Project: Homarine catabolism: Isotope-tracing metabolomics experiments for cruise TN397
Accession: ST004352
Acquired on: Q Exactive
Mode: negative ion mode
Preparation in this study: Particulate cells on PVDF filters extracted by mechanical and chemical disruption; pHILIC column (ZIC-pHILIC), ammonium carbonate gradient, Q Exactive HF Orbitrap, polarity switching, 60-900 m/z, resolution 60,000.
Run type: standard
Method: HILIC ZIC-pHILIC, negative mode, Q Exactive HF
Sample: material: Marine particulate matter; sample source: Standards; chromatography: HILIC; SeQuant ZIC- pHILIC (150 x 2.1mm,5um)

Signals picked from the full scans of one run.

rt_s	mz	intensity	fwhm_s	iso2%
1273	121.0397	1.8e5	6	-
1273	150.0664	1.8e5	7	-
1273	125.0346	1.7e5	6	-
1273	138.0664	1.7e5	5	-
1273	175.0618	1.6e5	10	-
1273	149.0460	1.6e5	5	-
1273	113.0345	1.6e5	7	-
1273	189.0777	1.5e5	5	-
1273	171.0669	1.5e5	7	-
1273	137.0347	1.4e5	7	-
1273	94.0287	1.3e5	6	-
1273	67.0289	1.3e5	7	-
1273	162.0665	1.3e5	6	-
1273	92.0494	1.3e5	13	-
1273	84.0192	1.2e5	11	-
1273	152.0457	1.1e5	5	-
1273	76.0028	1.1e5	8	-
1273	202.0731	1.0e5	5	-
1273	96.0080	1.0e5	7	-
1273	139.0504	9.8e4	6	-
1273	140.0456	9.6e4	7	-
1273	123.0189	9.5e4	8	-
1273	127.0503	9.4e4	8	-
1273	173.0826	9.3e4	9	-
1273	146.0715	9.0e4	7	-
1273	146.0351	9.0e4	13	-
1273	138.0300	9.0e4	5	-
1273	166.0615	8.8e4	10	-
1273	144.0558	8.6e4	5	-
1273	120.0193	8.6e4	7	-
1273	98.0349	8.4e4	9	-
1273	160.0508	8.0e4	7	-
1273	213.0735	7.7e4	7	-
1273	151.0616	7.4e4	8	-
1273	112.0393	7.4e4	6	-
1273	205.0728	7.2e4	5	-
1273	164.0457	7.1e4	12	-
1273	135.0554	6.6e4	9	-
1273	151.0505	6.5e4	6	-
1273	150.0300	6.0e4	16	-
1273	61.0088	5.7e4	29	-
1273	126.0298	5.5e4	20	-
1273	115.0138	5.3e4	15	-
1273	73.0158	4.6e4	4	-
1273	183.0669	4.2e4	7	-
1273	158.0157	3.9e4	35	-
1274	131.0353	2.9e5	7	-
1274	163.0617	2.7e5	6	-
1274	121.0509	2.7e5	6	-
1274	118.0400	2.5e5	6	-
1274	90.0086	2.3e5	6	-
1274	130.0400	2.3e5	7	-
1274	105.0447	2.2e5	11	-
1274	133.0509	2.0e5	7	-
1274	69.0082	1.7e5	7	-
1274	159.0668	1.6e5	6	-
1274	147.0667	1.5e5	6	-
1274	157.0512	1.3e5	8	-
1274	116.0243	1.0e5	6	-
1274	177.0775	1.0e5	6	-
1274	161.0460	9.8e4	7	-
1274	186.0780	9.1e4	6	-
1274	172.0622	7.6e4	8	-
1274	89.0133	7.3e4	7	-
1274	190.0728	6.6e4	7	-
1274	135.0302	6.2e4	7	-
1274	173.0461	6.1e4	10	-
1274	108.0556	5.6e4	10	-
1274	198.0782	4.9e4	9	-
1274	174.0666	4.6e4	19	-
1275	93.0082	2.9e5	6	-
1275	119.0240	9.9e4	7	-
1275	133.0397	9.0e4	7	-
1275	134.0714	8.8e4	15	-
1275	72.9919	7.3e4	29	-
1275	178.0615	5.6e4	7	-
1275	179.0568	5.1e4	14	-
1275	154.0613	4.4e4	8	-
1275	143.0705	3.8e4	33	-
1275	188.0572	3.6e4	7	-
1276	227.0575	3.7e4	30	-
1277	98.9656	9.9e4	5	-
1277	264.9109	4.7e4	6	-
1278	61.9959	4.1e5	34	-
1278	211.9121	5.2e4	5	-
1278	212.2355	4.4e4	11	-
1281	91.0290	4.5e5	9	-
1281	61.1154	2.1e5	12	-
1281	122.0348	1.9e5	7	-
1281	215.0095	5.6e4	61	-
1281	84.0273	3.7e4	7	-
1282	101.0233	4.4e5	28	-
1283	61.0271	8.4e4	10	-
1283	272.9242	4.9e4	19	-
1284	61.0430	4.8e4	24	-
1285	214.0809	8.0e4	21	-
1285	135.0302	5.2e4	7	-
1287	186.0779	7.1e4	7	-
1288	122.0349	2.7e5	5	-
1288	173.0461	5.2e4	11	-
1289	193.9725	3.6e4	14	-
1291	67.0289	4.8e4	8	-
1291	99.0076	3.7e4	19	-
1292	61.0270	7.5e4	18	-
1293	61.0020	1.9e5	5	-
1294	249.9703	4.4e4	20	-
1294	188.9538	4.1e4	48	-
1294	78.9177	4.0e4	28	-
1295	76.9902	4.7e5	110	-
1295	61.0359	1.1e5	19	-
1297	122.0349	2.5e5	18	-
1297	110.0348	1.7e5	14	-
1298	137.9396	1.1e5	115	-
1299	159.0109	3.9e4	17	-
1300	107.0357	2.8e5	5	-
1300	135.9441	2.7e5	162	-
1300	148.1124	3.8e4	18	-
1301	213.0735	7.4e4	9	-
1302	214.0808	8.3e4	21	-
1302	119.0604	4.1e4	12	-
1303	84.0272	4.1e4	10	-
1304	67.0289	5.0e4	11	-
1306	94.0035	4.1e4	7	-
1306	115.0503	4.1e4	24	-
1306	124.0392	3.7e4	25	-
1308	61.0175	4.7e5	7	-
1308	105.0447	3.8e5	4	-
1308	134.0350	3.1e5	5	-
1308	131.0354	2.8e5	5	-
1308	90.0086	2.8e5	4	-
1308	163.0618	2.7e5	5	-
1308	118.0400	2.5e5	5	-
1308	121.0509	2.4e5	5	-
1308	124.0506	2.1e5	25	-
1308	157.0512	2.1e5	4	-
1308	159.0669	2.0e5	5	-
1308	121.0397	1.9e5	4	-
1308	150.0665	1.8e5	7	-
1308	108.0192	1.8e5	6	-
1308	171.0670	1.4e5	7	-
1308	147.0667	1.4e5	5	-
1308	162.0665	1.4e5	5	-
1308	175.0619	1.4e5	6	-
1308	119.0240	1.1e5	6	-
1308	186.0779	1.1e5	4	-
1308	161.0460	1.0e5	7	-
1308	187.0619	1.0e5	5	-
1308	146.0714	9.4e4	7	-
1308	150.0300	8.1e4	6	-
1308	202.0730	7.2e4	10	-
1308	108.0557	6.4e4	8	-
1308	173.0462	6.3e4	11	-
1308	104.0243	4.4e4	7	-
1308	126.0299	3.6e4	15	-
1312	211.9118	5.0e4	35	-
1312	212.2355	4.1e4	16	-
1312	73.0157	3.7e4	18	-
1313	263.9118	5.8e4	52	-
1315	136.9390	8.0e4	7	-
1319	214.0806	6.4e4	14	-
1319	76.0028	5.7e4	9	-
1320	188.9538	3.7e4	42	-
1322	122.0349	2.0e5	8	-
1322	135.0553	3.9e4	16	-
1323	61.0019	2.1e5	7	-
1323	76.9868	9.7e4	15	-
1323	134.0714	4.3e4	8	-
1324	102.0548	5.3e4	12	-
1325	61.9981	1.0e5	22	-
1326	61.0174	4.2e5	9	-
1326	99.0076	3.7e4	21	-
1327	112.0393	5.6e4	7	-
1327	173.0825	3.9e4	16	-
1327	61.0368	4.8e4	8	-
1328	61.0270	7.6e4	30	-
1329	264.9112	3.6e4	18	-
1332	136.9390	6.8e4	10	-
1333	135.9817	3.7e4	31	-
1335	61.0270	7.6e4	26	-
1337	61.0069	7.4e4	15	-
1338	61.9959	4.0e5	64	-
1339	249.9704	5.0e4	63	-
1340	122.0349	2.5e5	16	-
1340	76.9868	2.2e5	7	-
1340	112.0142	3.8e4	17	-
1341	104.0243	3.8e4	18	-
1342	66.0085	2.0e5	9	-
1342	94.0035	5.4e4	13	-
1342	211.9121	4.2e4	7	-
1342	172.0622	4.2e4	18	-
1342	199.1700	3.7e4	15	-
1343	161.0461	8.5e4	17	-
1343	67.0289	7.1e4	16	-
1343	173.0461	5.2e4	18	-
1343	126.0299	4.1e4	10	-
1343	173.0826	4.1e4	8	-
1344	171.0669	1.0e5	13	-
1345	122.0349	2.4e5	15	-
1345	124.0506	1.6e5	39	-
1345	131.0354	1.5e5	11	-
1345	162.0666	1.0e5	7	-
1345	89.0133	5.5e4	14	-
1345	84.0272	4.3e4	24	-
1345	134.0714	4.1e4	22	-
1346	115.0138	4.0e4	21	-
1347	187.9302	4.2e4	6	-
1351	61.0079	5.1e4	29	-
1352	166.9516	3.9e4	7	-
1353	205.1594	4.6e4	24	-
1353	94.0035	4.0e4	7	-
1354	136.9391	6.1e4	10	-
1354	190.0728	3.8e4	6	-
1355	78.9177	5.5e4	55	-
1357	61.0017	3.1e5	6	-
1360	61.0268	6.4e4	20	-
1360	82.9598	5.9e4	139	-
1361	61.0099	5.6e4	13	-
1361	68.0242	5.0e4	7	-
1361	109.9409	4.4e4	113	-
1361	117.9276	3.8e4	68	-
1361	93.0194	3.6e4	8	-
1362	107.0356	4.0e5	7	-
1362	135.9817	4.6e4	20	-
1362	120.9712	3.8e4	5	-
1363	61.0173	4.4e5	4	-
1363	272.4014	3.8e4	5	-
1364	214.0792	1.0e5	11	-
1365	205.0727	4.2e4	8	-
1365	94.0035	3.9e4	4	-
1366	141.0006	8.8e4	32	-
1366	76.0028	8.3e4	6	-
1366	61.0088	6.9e4	16	-
1366	157.0113	6.8e4	70	-
1366	133.0591	4.0e4	10	-
1367	99.0076	4.3e4	27	-
1368	214.0809	1.1e5	18	-
1368	137.0459	3.8e4	6	-
1369	91.0290	4.5e5	13	-
1369	122.0349	2.3e5	5	-
1369	241.9230	4.9e4	9	-
1370	61.0430	5.4e4	32	-
1371	211.9120	4.6e4	11	-
1371	227.0575	4.3e4	44	-
1371	201.0777	3.8e4	7	-
1372	128.0343	5.9e4	22	-
1373	264.9111	3.9e4	15	-
1373	195.9472	3.6e4	13	-
1374	88.0393	3.7e4	13	-
1375	271.9007	5.0e4	26	-
1375	250.9218	4.1e4	18	-
1377	117.0910	4.1e4	31	-
1377	113.0233	3.6e4	59	-
1379	156.9076	4.0e4	30	-
1381	61.0088	6.8e4	5	-
1381	326.8753	3.9e4	20	-
1382	61.0174	3.3e5	6	-
1383	96.9590	4.4e5	6	-
1383	258.9110	3.8e4	10	-
1383	61.9969	3.5e5	6	-
1383	256.9467	5.0e4	9	-
1383	264.4128	3.8e4	9	-
1384	122.0349	3.9e5	16	-
1384	136.0507	3.4e5	23	-
1384	138.9134	5.3e4	32	-
1385	150.9586	9.4e4	49	-
1385	207.9529	7.3e4	52	-
1386	76.9969	4.0e4	22	-
1387	92.0243	3.8e5	26	-
1387	143.1068	1.4e5	6	-
1387	214.0806	7.2e4	48	-
1387	327.8748	4.8e4	10	-
1388	132.0557	4.3e5	18	-
1388	123.0189	7.8e4	17	-
1388	190.9182	4.1e4	36	-
1389	61.0270	8.9e4	14	-
1390	264.9109	4.2e4	15	-
1392	134.9809	3.2e5	145	-
1392	179.9413	4.8e4	7	-
1392	109.9410	3.6e4	13	-
1393	263.9119	6.1e4	38	-
1393	193.9727	4.1e4	5	-
1395	90.0086	1.8e5	13	-
1395	61.0174	3.1e5	5	-
1395	61.0017	1.2e5	6	-
1396	265.4115	6.6e4	14	-
1396	198.0781	5.1e4	23	-
1396	167.0568	4.0e4	15	-
1397	107.0370	4.3e4	8	-
1398	61.9960	4.4e5	14	-
1398	61.0368	7.4e4	8	-
1399	96.9590	2.5e5	3	-
1399	264.9109	4.5e4	14	-
1399	78.9177	3.9e4	28	-
1399	80.0242	3.6e4	15	-
1400	161.0825	3.8e4	13	-
1401	94.9919	2.4e5	54	-
1401	144.9746	3.8e4	8	-
1402	190.9743	2.7e5	232	-
1402	108.0444	4.5e4	19	-
1403	271.9007	5.8e4	18	-
1403	264.4124	5.0e4	22	-
1403	190.9182	4.2e4	11	-
1404	61.0359	1.1e5	34	-
1404	166.9517	5.0e4	40	-
1404	158.0462	3.9e4	27	-
1405	111.0189	3.6e5	18	-
1405	227.0574	3.7e4	15	-
1406	179.9414	3.6e4	9	-
1407	96.0080	3.1e5	15	-
1408	61.0088	8.0e4	25	-
1408	61.0041	7.4e4	12	-
1408	61.9981	9.3e4	5	-
1408	118.0036	4.6e4	6	-
1410	174.9405	8.0e4	51	-
1411	116.9275	2.7e5	18	-
1412	94.9919	3.1e5	36	-
1412	61.0269	1.0e5	42	-
1412	117.9277	4.9e4	16	-
1412	100.9981	4.4e4	7	-
1412	127.0391	3.8e4	22	-
1412	83.0001	3.7e4	6	-
1413	61.0017	2.2e5	14	-
1413	192.9719	1.3e5	96	-
1414	142.0401	6.0e4	18	-
1414	185.0463	4.5e4	18	-
1414	153.0409	4.2e4	16	-
1414	161.0824	4.2e4	5	-
1415	82.0399	4.3e5	63	-
1415	135.0190	1.8e5	18	-
1415	186.0779	7.6e4	37	-
1415	108.0385	6.4e4	25	-
1415	200.0573	5.8e4	15	-
1415	220.0837	5.5e4	29	-
1415	119.0604	5.3e4	14	-
1415	92.9662	4.7e4	19	-
1415	143.0354	4.5e4	8	-
1415	152.9827	4.4e4	19	-
1415	165.0299	4.4e4	11	-
1416	81.0446	4.3e5	6	-
1416	184.0622	5.4e4	27	-
1416	115.0291	4.9e4	25	-
1416	142.0613	3.9e4	13	-
1417	199.0619	4.9e4	22	-
1418	198.0781	6.3e4	16	-
1418	263.9115	6.1e4	14	-
1418	172.0067	3.9e4	10	-
1419	117.0199	8.5e4	9	-
1419	61.0042	8.3e4	14	-
1419	111.9879	5.7e4	7	-
1419	166.0250	5.7e4	8	-
1419	128.0456	5.1e4	8	-
1419	118.0036	4.9e4	11	-
1419	207.0521	4.6e4	14	-
1419	146.0544	4.0e4	18	-
1419	115.0026	3.6e4	12	-
1420	112.9982	1.4e5	67	-
1420	89.0133	1.2e5	11	-
1420	61.9981	1.0e5	25	-
1420	217.0727	5.7e4	20	-
1420	250.9220	5.4e4	44	-
1420	192.0409	4.0e4	8	-
1420	61.0086	7.7e4	8	-
1420	61.0430	6.0e4	12	-
1420	226.8801	4.0e4	31	-
1420	198.0226	3.8e4	9	-
1421	96.9686	3.5e5	273	-
1421	221.0679	5.5e4	12	-
1421	204.0887	3.9e4	12	-
1422	96.9590	4.4e5	5	-
1422	190.9181	4.8e4	11	-
1423	95.0603	6.8e4	18	-
1423	120.9712	4.3e4	22	-
1423	215.0094	4.3e4	11	-
1423	106.0161	4.2e4	6	-
1423	103.0290	3.9e4	12	-
1424	192.0773	5.6e4	18	-
1424	99.0439	4.8e4	10	-
1424	188.9537	4.0e4	6	-
1425	114.0186	3.3e5	22	-
1425	164.0651	5.4e4	33	-
1425	124.0683	4.4e4	8	-
1425	139.0614	3.8e4	12	-
1426	125.0538	3.7e4	7	-
1428	96.9763	5.9e4	9	-
1429	90.0182	5.7e4	6	-
1429	191.0933	5.3e4	19	-
1429	102.0267	4.3e4	26	-
1430	164.0822	7.2e4	43	-
1430	109.0226	4.9e4	8	-
1430	195.0518	4.5e4	21	-
1431	248.9659	6.2e4	42	-
1431	128.0091	5.4e4	21	-
1431	156.9076	4.1e4	6	-
1431	94.0398	9.1e4	35	-
1431	103.0137	5.7e4	26	-
1431	227.0573	4.8e4	7	-
1431	124.0224	4.0e4	8	-
1432	228.0697	6.3e4	26	-
1432	80.0128	5.1e4	17	-
1432	109.0145	4.3e4	22	-
